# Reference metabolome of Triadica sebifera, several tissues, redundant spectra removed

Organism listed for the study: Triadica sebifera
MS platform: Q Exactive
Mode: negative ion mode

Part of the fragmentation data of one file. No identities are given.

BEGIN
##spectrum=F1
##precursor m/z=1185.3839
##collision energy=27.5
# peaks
399.0721 / 599
356.0860 / 56
355.0823 / 999
337.0715 / 56
325.0359 / 35
309.0773 / 41
299.0200 / 50
274.0119 / 300
221.0086 / 62
193.0134 / 37
END

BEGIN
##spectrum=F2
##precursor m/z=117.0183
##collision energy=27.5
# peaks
117.0186 / 98
100.9246 / 35
99.9246 / 441
99.0073 / 84
90.0083 / 35
78.0528 / 36
73.0282 / 999
71.0487 / 41
71.0126 / 35
59.0124 / 48
END

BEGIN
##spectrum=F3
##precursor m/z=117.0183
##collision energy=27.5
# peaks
117.0186 / 98
100.9246 / 35
99.9246 / 441
99.0073 / 84
90.0083 / 35
78.0528 / 36
73.0282 / 999
71.0487 / 41
71.0126 / 35
59.0124 / 48
END

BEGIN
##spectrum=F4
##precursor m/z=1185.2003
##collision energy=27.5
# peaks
586.0917 / 37
585.0886 / 456
302.0388 / 46
301.0352 / 999
285.0405 / 149
178.9979 / 169
169.0135 / 51
151.0028 / 368
121.0285 / 86
107.0127 / 117
END

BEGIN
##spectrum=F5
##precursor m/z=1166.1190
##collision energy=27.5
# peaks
340.0097 / 125
300.9989 / 999
299.9912 / 192
298.9831 / 128
275.0190 / 198
273.0036 / 149
270.9879 / 127
257.0088 / 96
245.0075 / 100
229.0137 / 105
END

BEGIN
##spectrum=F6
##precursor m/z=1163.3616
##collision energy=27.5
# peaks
640.1387 / 105
639.1352 / 999
523.2182 / 828
463.0884 / 194
301.0347 / 241
300.0273 / 738
271.0247 / 470
255.0297 / 214
169.0134 / 124
151.0027 / 132
END

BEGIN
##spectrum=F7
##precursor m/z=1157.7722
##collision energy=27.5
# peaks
490.3618 / 60
489.3586 / 999
445.3684 / 126
401.3425 / 52
387.3276 / 37
385.3104 / 32
371.2953 / 44
313.2528 / 32
101.0596 / 59
87.0439 / 97
END

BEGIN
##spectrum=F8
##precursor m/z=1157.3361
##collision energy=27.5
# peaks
616.1037 / 89
615.0989 / 999
463.0882 / 177
301.0350 / 342
300.0274 / 682
271.0247 / 315
255.0295 / 178
169.0134 / 85
151.0028 / 71
125.0234 / 68
END

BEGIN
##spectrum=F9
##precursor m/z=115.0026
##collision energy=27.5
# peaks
115.0026 / 84
87.0076 / 33
71.0126 / 999
59.0126 / 32
END

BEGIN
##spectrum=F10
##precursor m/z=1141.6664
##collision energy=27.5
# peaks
545.2973 / 45
310.2104 / 62
309.2071 / 999
291.1965 / 216
253.0927 / 224
211.1333 / 86
197.1176 / 483
165.0913 / 164
121.1012 / 97
111.0804 / 83
END

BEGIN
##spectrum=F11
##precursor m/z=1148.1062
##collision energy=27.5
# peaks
340.0098 / 150
300.9990 / 999
299.9912 / 353
275.0199 / 222
274.0115 / 101
273.0041 / 187
257.0087 / 115
247.0247 / 113
245.0095 / 140
229.0139 / 110
END

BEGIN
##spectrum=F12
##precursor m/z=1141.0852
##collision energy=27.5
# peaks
316.9935 / 404
300.9989 / 999
299.9901 / 160
298.9832 / 172
286.9835 / 163
275.0200 / 177
273.0038 / 130
270.9879 / 127
261.0038 / 114
245.0085 / 144
END

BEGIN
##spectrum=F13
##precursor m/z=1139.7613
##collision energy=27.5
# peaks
415.3248 / 64
278.2206 / 56
277.2171 / 999
253.0926 / 91
235.0820 / 61
227.1284 / 100
209.1177 / 733
END

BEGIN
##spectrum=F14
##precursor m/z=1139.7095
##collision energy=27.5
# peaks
862.4887 / 104
861.4855 / 999
397.1349 / 469
255.2327 / 549
225.1129 / 271
207.1021 / 731
163.1118 / 119
109.0648 / 160
101.0233 / 105
89.0231 / 117
END

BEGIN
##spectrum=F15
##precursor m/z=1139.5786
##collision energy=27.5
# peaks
462.0763 / 52
461.0726 / 999
446.0490 / 62
328.0224 / 539
312.9990 / 771
297.9756 / 449
285.0043 / 124
269.9807 / 149
END

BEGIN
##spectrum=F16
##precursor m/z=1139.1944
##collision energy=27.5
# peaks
569.0934 / 106
286.0438 / 41
285.0403 / 999
283.0459 / 140
257.0453 / 70
229.0501 / 90
169.0134 / 41
151.0027 / 60
107.0127 / 35
END

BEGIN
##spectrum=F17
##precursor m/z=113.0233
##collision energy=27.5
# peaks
113.0234 / 190
86.0318 / 41
85.0282 / 999
84.0204 / 217
83.0127 / 85
71.0126 / 45
57.0332 / 383
55.0177 / 181
END

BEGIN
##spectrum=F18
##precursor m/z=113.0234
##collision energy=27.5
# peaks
113.0234 / 100
85.0283 / 329
84.0204 / 61
68.9945 / 999
57.0333 / 101
END

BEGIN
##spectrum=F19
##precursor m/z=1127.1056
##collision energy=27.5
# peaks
633.0730 / 480
300.9990 / 999
275.0196 / 163
273.0039 / 74
261.0038 / 107
257.0089 / 74
245.0083 / 58
229.0139 / 96
201.0183 / 59
163.0030 / 59
END

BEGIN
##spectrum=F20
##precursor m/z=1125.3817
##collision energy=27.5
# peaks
602.1595 / 97
601.1563 / 999
523.2184 / 659
301.0346 / 183
300.0274 / 658
271.0247 / 415
255.0297 / 179
243.0296 / 76
169.0134 / 91
151.0028 / 95
END

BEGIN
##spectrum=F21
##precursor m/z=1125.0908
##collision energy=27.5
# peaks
300.9990 / 999
299.9904 / 192
298.9834 / 465
275.0194 / 143
273.0041 / 237
270.9884 / 310
247.0246 / 128
245.0087 / 185
229.0134 / 140
95.0126 / 136
END

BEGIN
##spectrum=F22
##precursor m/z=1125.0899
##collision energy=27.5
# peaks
316.9938 / 999
300.9989 / 959
299.9906 / 107
298.9835 / 177
275.0199 / 157
273.0042 / 119
270.9888 / 142
245.0088 / 131
229.0138 / 94
95.0126 / 88
END

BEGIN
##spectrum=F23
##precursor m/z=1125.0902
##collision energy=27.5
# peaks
316.9938 / 867
300.9991 / 999
299.9907 / 112
298.9834 / 165
291.0154 / 106
275.0200 / 143
273.0042 / 235
270.9886 / 106
247.0246 / 203
245.0089 / 139
END

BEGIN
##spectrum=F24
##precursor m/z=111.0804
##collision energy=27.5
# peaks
111.0806 / 999
107.9554 / 154
83.0125 / 597
81.0333 / 195
71.0567 / 326
69.0331 / 266
67.0176 / 451
55.0176 / 272
END

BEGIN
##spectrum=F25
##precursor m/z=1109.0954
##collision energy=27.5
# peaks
1049.0734 / 59
973.0577 / 111
935.0786 / 142
300.9988 / 999
299.9908 / 67
275.0197 / 151
273.0042 / 62
229.0135 / 55
164.9821 / 74
95.0126 / 80
END

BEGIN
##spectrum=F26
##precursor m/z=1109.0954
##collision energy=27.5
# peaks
1049.0753 / 72
973.0581 / 120
935.0790 / 183
300.9988 / 999
299.9910 / 78
275.0198 / 129
273.0038 / 64
257.0090 / 67
229.0138 / 82
95.0126 / 87
END

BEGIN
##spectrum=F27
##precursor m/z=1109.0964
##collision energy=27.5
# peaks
1049.0754 / 98
973.0596 / 146
935.0800 / 215
300.9990 / 999
299.9909 / 91
275.0199 / 131
257.0089 / 74
229.0140 / 90
164.9822 / 70
95.0127 / 85
END

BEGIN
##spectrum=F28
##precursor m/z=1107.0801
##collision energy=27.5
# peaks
300.9990 / 999
299.9906 / 127
298.9833 / 622
275.0194 / 177
273.0040 / 228
270.9885 / 377
245.0090 / 155
229.0139 / 146
164.9821 / 152
95.0126 / 125
END

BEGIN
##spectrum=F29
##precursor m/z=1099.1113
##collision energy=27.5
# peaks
316.9938 / 989
302.0019 / 77
300.9989 / 999
299.9908 / 101
298.9837 / 89
275.0197 / 195
273.0040 / 111
270.9886 / 75
245.0088 / 92
229.0141 / 88
END

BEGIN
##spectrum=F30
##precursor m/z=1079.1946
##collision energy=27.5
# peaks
615.0989 / 230
599.1044 / 54
313.0565 / 69
302.0389 / 46
301.0352 / 999
178.9979 / 126
169.0136 / 50
151.0028 / 259
121.0285 / 61
107.0127 / 77
END

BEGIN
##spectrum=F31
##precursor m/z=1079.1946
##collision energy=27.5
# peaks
616.1017 / 55
615.0988 / 337
302.0382 / 57
301.0352 / 999
178.9978 / 157
151.0028 / 275
121.0286 / 52
107.0127 / 82
END

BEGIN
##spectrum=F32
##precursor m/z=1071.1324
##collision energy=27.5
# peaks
1071.1322 / 568
919.1221 / 226
769.0892 / 547
617.0784 / 167
271.0246 / 147
169.0134 / 999
166.9979 / 136
125.0234 / 870
123.0077 / 330
95.0126 / 151
END

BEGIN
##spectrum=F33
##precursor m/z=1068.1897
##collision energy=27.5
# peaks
616.1017 / 44
615.0991 / 342
302.0385 / 62
301.0352 / 999
178.9978 / 171
169.0135 / 44
151.0028 / 346
121.0284 / 76
107.0127 / 88
END

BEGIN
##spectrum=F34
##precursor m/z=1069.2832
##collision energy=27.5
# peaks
586.0921 / 46
585.0885 / 357
302.0379 / 75
301.0350 / 999
301.0000 / 62
178.9979 / 156
169.0132 / 62
151.0028 / 293
121.0284 / 75
107.0127 / 86
END

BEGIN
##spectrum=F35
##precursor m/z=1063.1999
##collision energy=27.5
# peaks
602.1220 / 102
601.1199 / 968
369.0595 / 68
300.9988 / 840
299.9913 / 999
298.9840 / 98
275.0203 / 62
273.0043 / 146
270.9888 / 89
245.0087 / 110
END

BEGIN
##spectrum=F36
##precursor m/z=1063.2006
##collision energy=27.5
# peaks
600.1075 / 108
599.1041 / 999
313.0565 / 123
285.0402 / 139
284.0326 / 168
255.0298 / 97
227.0345 / 57
169.0134 / 439
151.0028 / 66
125.0234 / 262
END

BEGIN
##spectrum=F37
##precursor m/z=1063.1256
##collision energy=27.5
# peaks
369.0617 / 422
351.0512 / 298
300.9990 / 999
299.9913 / 232
298.9838 / 360
275.0191 / 217
273.0042 / 640
270.9885 / 251
245.0088 / 415
217.0135 / 205
END

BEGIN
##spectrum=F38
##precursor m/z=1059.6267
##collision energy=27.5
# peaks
447.2231 / 139
293.2123 / 689
275.2016 / 46
253.0926 / 158
235.0815 / 49
211.1334 / 999
165.0913 / 521
155.0704 / 167
137.0598 / 89
121.1012 / 400
END

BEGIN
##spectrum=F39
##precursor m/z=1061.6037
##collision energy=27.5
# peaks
721.4174 / 121
461.2015 / 91
277.2173 / 999
253.0926 / 97
225.1128 / 324
211.1340 / 166
207.1019 / 154
201.1125 / 91
171.1018 / 670
165.0913 / 137
END

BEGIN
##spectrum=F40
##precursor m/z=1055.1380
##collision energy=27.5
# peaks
1055.1367 / 392
769.0892 / 659
617.0781 / 180
169.0134 / 999
168.0058 / 113
166.9978 / 162
125.0234 / 915
123.0077 / 390
107.0128 / 87
95.0127 / 150
END

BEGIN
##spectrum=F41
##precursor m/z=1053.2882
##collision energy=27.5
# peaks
569.0940 / 108
286.0438 / 65
285.0404 / 999
283.0459 / 154
257.0453 / 69
229.0502 / 93
169.0135 / 47
151.0027 / 64
END

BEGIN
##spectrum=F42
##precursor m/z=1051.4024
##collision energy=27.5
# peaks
1051.4020 / 123
279.0146 / 999
246.9881 / 464
235.0244 / 209
221.0090 / 88
202.9979 / 253
191.0341 / 61
176.0106 / 169
175.0028 / 187
147.0079 / 170
END

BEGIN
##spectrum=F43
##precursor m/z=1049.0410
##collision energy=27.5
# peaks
951.0657 / 80
933.0648 / 408
300.9989 / 999
299.9907 / 131
298.9832 / 161
275.0207 / 119
273.0040 / 150
270.9884 / 116
245.0087 / 150
96.9589 / 757
END

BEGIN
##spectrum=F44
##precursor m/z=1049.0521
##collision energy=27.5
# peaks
951.0736 / 96
933.0637 / 387
300.9990 / 999
299.9903 / 81
298.9836 / 111
275.0201 / 94
273.0040 / 154
270.9879 / 118
245.0084 / 108
229.0141 / 80
END

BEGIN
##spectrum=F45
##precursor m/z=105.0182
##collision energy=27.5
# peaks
105.0182 / 902
75.0075 / 497
72.9919 / 999
59.0126 / 227
END

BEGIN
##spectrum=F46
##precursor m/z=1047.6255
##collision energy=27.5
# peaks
723.4355 / 39
278.2203 / 81
277.2172 / 999
253.0926 / 123
235.0821 / 82
227.1286 / 122
209.1178 / 619
201.1127 / 281
171.1020 / 58
101.0232 / 37
END

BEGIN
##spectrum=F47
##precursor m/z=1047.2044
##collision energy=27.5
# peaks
932.0546 / 257
313.0568 / 504
300.9991 / 822
299.9912 / 754
298.9836 / 413
285.0406 / 999
273.0046 / 260
270.9886 / 392
245.0090 / 246
169.0133 / 212
END

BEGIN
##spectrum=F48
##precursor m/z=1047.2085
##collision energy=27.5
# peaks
599.1042 / 151
447.0549 / 71
315.0147 / 85
313.0566 / 157
300.9988 / 108
299.9911 / 179
298.9836 / 68
286.0438 / 67
285.0405 / 999
229.0502 / 62
END

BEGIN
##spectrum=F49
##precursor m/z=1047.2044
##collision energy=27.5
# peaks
932.0546 / 257
313.0568 / 504
300.9991 / 822
299.9912 / 754
298.9836 / 413
285.0406 / 999
273.0046 / 260
270.9886 / 392
245.0090 / 246
169.0133 / 212
END

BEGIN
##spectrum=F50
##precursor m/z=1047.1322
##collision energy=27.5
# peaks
932.0553 / 341
300.9988 / 999
299.9913 / 800
298.9833 / 559
275.0198 / 233
273.0039 / 363
270.9886 / 406
245.0088 / 304
217.0138 / 186
214.9982 / 222
END

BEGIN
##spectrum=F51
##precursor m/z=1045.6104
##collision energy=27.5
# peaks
445.2086 / 39
278.2207 / 64
277.2172 / 751
253.0927 / 140
227.1286 / 113
209.1177 / 999
201.1126 / 439
171.1018 / 44
163.1122 / 41
83.0491 / 37
END

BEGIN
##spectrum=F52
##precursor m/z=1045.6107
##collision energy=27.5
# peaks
721.4135 / 101
291.1967 / 148
278.2208 / 94
277.2172 / 999
253.0927 / 152
225.1128 / 379
211.1334 / 429
207.1021 / 183
171.1018 / 500
167.1069 / 115
END

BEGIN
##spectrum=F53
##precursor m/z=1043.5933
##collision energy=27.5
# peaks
721.4156 / 104
461.2031 / 80
277.2172 / 999
253.0927 / 125
235.0818 / 65
225.1127 / 416
207.1021 / 164
201.1124 / 85
171.1018 / 669
165.0912 / 102
END

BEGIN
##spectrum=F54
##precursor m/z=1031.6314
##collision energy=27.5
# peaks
307.0801 / 68
306.0771 / 161
293.2123 / 999
291.1968 / 139
275.2017 / 76
253.0925 / 189
227.1282 / 122
209.1177 / 894
195.1384 / 74
165.1273 / 70
END

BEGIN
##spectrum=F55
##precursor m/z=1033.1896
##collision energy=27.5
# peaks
600.1074 / 107
599.1042 / 999
313.0567 / 94
285.0403 / 138
284.0327 / 139
255.0296 / 129
227.0348 / 62
169.0134 / 344
125.0234 / 231
107.0128 / 46
END

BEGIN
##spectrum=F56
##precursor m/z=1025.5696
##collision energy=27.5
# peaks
415.1474 / 218
397.1349 / 553
307.1913 / 979
289.1810 / 999
277.2173 / 824
245.1904 / 142
209.1173 / 206
191.1433 / 140
89.0233 / 161
71.0126 / 267
END

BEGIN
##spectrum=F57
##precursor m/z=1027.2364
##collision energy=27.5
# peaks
594.1542 / 81
593.1511 / 999
433.0776 / 629
301.0347 / 295
300.0275 / 558
285.0404 / 480
284.0327 / 369
271.0249 / 288
255.0298 / 390
227.0347 / 149
END

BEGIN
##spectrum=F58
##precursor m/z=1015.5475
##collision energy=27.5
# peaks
397.1349 / 415
309.2071 / 999
307.1914 / 648
291.1968 / 474
289.1811 / 941
197.1176 / 972
101.0232 / 337
96.9589 / 328
89.0232 / 391
71.0125 / 434
END

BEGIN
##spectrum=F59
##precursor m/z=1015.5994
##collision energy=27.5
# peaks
264.2052 / 49
263.2014 / 999
253.0926 / 95
235.0818 / 82
227.1284 / 102
210.1215 / 32
209.1177 / 752
167.1070 / 79
116.9275 / 43
71.0124 / 34
END

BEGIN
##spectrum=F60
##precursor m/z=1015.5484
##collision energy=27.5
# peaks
415.1447 / 197
397.1347 / 339
309.2071 / 999
307.1917 / 559
291.1969 / 316
289.1810 / 568
197.1177 / 857
101.0232 / 274
89.0232 / 253
71.0126 / 345
END
